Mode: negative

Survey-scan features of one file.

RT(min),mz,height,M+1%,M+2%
1.90,143.900,1.5e1,-,-
1.94,137.008,2.1e1,-,-
1.94,1007.274,1.4e1,-,-
1.97,184.889,9.1e0,-,-
2.02,191.021,8.1e0,-,-
2.04,613.140,2.1e1,-,-
2.04,144.898,2.1e1,-,-
2.06,767.089,1.3e1,-,-
2.07,140.901,1.1e1,-,-
2.07,270.870,8.1e0,-,-
2.09,438.042,1.8e1,-,-
2.09,664.052,9.1e0,-,-
2.09,360.709,5.1e0,-,-
2.13,304.789,1.8e1,-,-
2.14,188.889,7.6e0,-,-
2.16,190.887,1.3e1,-,-
2.21,306.789,2.0e1,-,-
2.21,142.896,1.0e1,-,-
2.24,145.898,1.1e1,-,-
2.24,102.949,1.0e1,-,-
2.28,184.890,8.1e0,-,-
2.28,665.054,6.1e0,-,-
2.30,392.840,5.1e0,-,-
2.33,190.894,1.0e1,-,-
2.33,391.833,6.1e0,-,-
2.35,143.898,2.0e1,-,-
2.35,187.889,8.1e0,-,-
2.35,184.896,8.1e0,-,-
2.40,310.787,1.2e1,-,-
2.40,145.903,8.1e0,-,-
2.41,148.902,1.4e1,-,-
2.41,404.712,5.1e0,-,-
2.43,306.788,2.0e1,-,-
2.48,302.782,2.0e1,-,-
2.50,304.790,2.1e1,-,-
2.53,631.085,2.0e1,-,-
2.53,580.966,1.7e1,-,-
2.53,140.900,1.4e1,-,-
2.55,290.983,1.3e1,-,-
2.58,238.870,1.3e1,-,-
2.65,218.829,1.0e1,-,-
2.65,189.889,7.1e0,-,-
2.70,305.784,2.3e1,-,-
2.70,401.817,7.1e0,-,-
2.74,190.887,1.6e1,-,-
2.75,103.919,8.1e0,-,-
2.77,144.899,1.9e1,-,-
2.79,188.886,9.1e0,-,-
2.81,300.799,1.1e1,-,-
2.82,137.010,2.4e1,-,-
2.86,303.783,1.3e1,-,-
2.86,240.873,1.1e1,-,-
2.87,116.925,1.2e1,-,-
2.89,137.008,1.5e1,-,-
2.94,190.889,1.9e1,-,-
2.94,308.784,1.6e1,-,-
2.94,188.891,1.4e1,-,-
2.98,438.052,1.0e1,-,-
2.98,296.798,9.1e0,-,-
2.98,116.928,7.1e0,-,-
2.99,188.886,9.1e0,-,-
3.01,305.787,2.0e1,-,-
3.01,137.011,1.6e1,-,-
3.03,695.023,1.5e1,-,-
3.03,270.863,7.6e0,-,-
3.06,303.787,1.6e1,-,-
3.08,143.899,1.6e1,-,-
3.13,611.141,2.4e1,-,-
3.15,137.007,1.7e1,-,-
3.15,115.920,5.1e0,-,-
3.18,247.940,1.5e1,-,-
3.20,144.898,2.0e1,-,-
3.20,142.897,1.4e1,-,-
3.20,184.891,6.1e0,-,-
3.21,785.163,1.5e1,-,-
3.25,140.898,1.4e1,-,-
3.25,301.784,1.3e1,-,-
3.42,144.897,2.0e1,-,-
3.42,142.897,1.4e1,-,-
3.42,190.891,1.3e1,-,-
3.44,143.896,1.5e1,-,-
3.57,250.939,2.3e1,-,-
3.59,140.900,1.8e1,-,-
3.61,145.898,1.9e1,-,-
3.61,143.899,1.5e1,-,-
3.62,116.929,1.0e1,-,-
3.83,116.930,2.1e1,-,-
3.83,436.048,1.2e1,-,-
3.84,144.899,1.4e1,-,-
3.88,1175.330,2.4e1,-,-
3.88,306.792,1.5e1,-,-
3.91,246.937,2.4e1,-,-
3.93,305.790,2.1e1,-,-
3.96,706.074,2.4e1,-,-
3.98,763.050,1.7e1,-,-
4.00,137.010,1.8e1,-,-
4.01,302.784,2.0e1,-,-
4.03,190.890,1.7e1,-,-
4.05,304.786,2.5e1,-,-
4.05,116.927,1.6e1,-,-
4.05,219.829,6.1e0,-,-
4.08,857.132,2.1e1,-,-
4.10,184.889,1.1e1,-,-
4.12,863.261,2.4e1,-,-
4.13,188.887,9.6e0,-,-
4.15,491.156,2.3e1,-,-
4.15,187.887,1.1e1,-,-
4.18,144.898,2.1e1,-,-
4.29,116.928,1.9e1,-,-
4.35,140.901,1.4e1,-,-
4.40,770.221,2.4e1,-,-
4.40,246.939,2.0e1,-,-
4.42,142.898,1.3e1,-,-
4.42,148.898,1.3e1,-,-
4.44,763.263,8.1e0,-,-
4.46,190.887,1.4e1,-,-
4.46,429.806,1.0e1,-,-
4.49,143.900,2.5e1,-,-
4.49,304.787,2.1e1,-,-
4.49,140.898,1.8e1,-,-
4.51,308.790,1.9e1,-,-
4.51,145.900,1.3e1,-,-
4.52,302.786,2.1e1,-,-
4.52,240.869,1.3e1,-,-
4.61,646.144,2.3e1,-,-
4.66,137.011,1.8e1,-,-
4.71,926.880,1.0e1,-,-
4.73,115.922,1.6e1,-,-
4.73,240.875,1.5e1,-,-
4.74,300.794,1.3e1,-,-
4.76,757.138,1.0e1,-,-
4.78,137.007,2.0e1,-,-
4.83,305.785,1.7e1,-,-
4.86,258.900,2.1e1,-,-
4.86,726.085,2.0e1,-,-
4.88,835.988,1.9e1,-,-
4.90,750.057,1.1e1,-,-
4.93,143.899,2.0e1,-,-
4.95,184.892,1.3e1,-,-
4.97,186.890,9.1e0,-,-
4.98,144.897,2.5e1,-,-
4.98,142.897,1.8e1,-,-
5.00,304.789,2.0e1,-,-
5.00,731.233,1.8e1,-,-
5.00,611.136,9.6e0,-,-
5.02,137.007,2.3e1,-,-
5.02,145.898,2.0e1,-,-
5.02,300.788,1.6e1,-,-
5.03,667.088,1.2e1,-,-
5.03,496.735,1.1e1,-,-
5.03,216.830,1.0e1,-,-
5.03,306.080,9.1e0,-,-
5.07,262.828,7.1e0,-,-
5.08,549.027,1.3e1,-,-
5.08,218.829,1.3e1,-,-
5.08,342.860,1.1e1,-,-
5.10,819.199,6.1e0,-,-
5.10,154.950,5.1e0,-,-
5.12,143.900,2.3e1,-,-
5.12,148.901,1.9e1,-,-
5.12,103.923,9.0e0,-,-
5.12,301.102,7.9e0,-,-
5.15,140.898,2.1e1,-,-
5.17,429.812,1.1e1,-,-
5.19,270.864,1.3e1,-,-
5.22,749.272,1.2e1,-,-
5.22,217.823,7.4e0,-,-
5.24,148.898,1.3e1,-,-
5.24,492.103,1.1e1,-,-
5.25,307.784,1.3e1,-,-
5.27,143.896,2.2e1,-,-
5.27,911.349,8.5e0,-,-
5.29,102.934,1.2e1,-,-
5.29,260.821,9.1e0,-,-
5.29,401.803,8.1e0,-,-
5.29,192.889,7.1e0,-,-
5.29,422.786,7.1e0,-,-
5.31,240.870,1.0e1,-,-
5.32,759.239,1.6e1,-,-
5.32,823.318,1.2e1,-,-
5.34,909.310,1.8e1,-,-
5.34,306.786,1.7e1,-,-
5.36,142.900,1.5e1,-,-
5.37,261.817,1.1e1,-,-
5.37,192.889,7.1e0,-,-
5.41,247.941,1.4e1,-,-
5.41,218.830,1.2e1,-,-
5.41,146.934,1.1e1,-,-
5.41,102.949,9.1e0,-,-
5.41,316.873,8.1e0,-,-
5.41,174.860,5.4e0,-,-
5.44,187.890,1.3e1,-,-
5.44,594.158,1.2e1,-,-
5.48,308.789,1.1e1,-,-
5.49,578.161,2.2e1,-,-
5.51,535.153,2.3e1,-,-
5.51,578.170,1.7e1,-,-
5.53,250.949,2.0e1,-,-
5.53,306.783,1.8e1,-,-
5.53,145.901,1.6e1,-,-
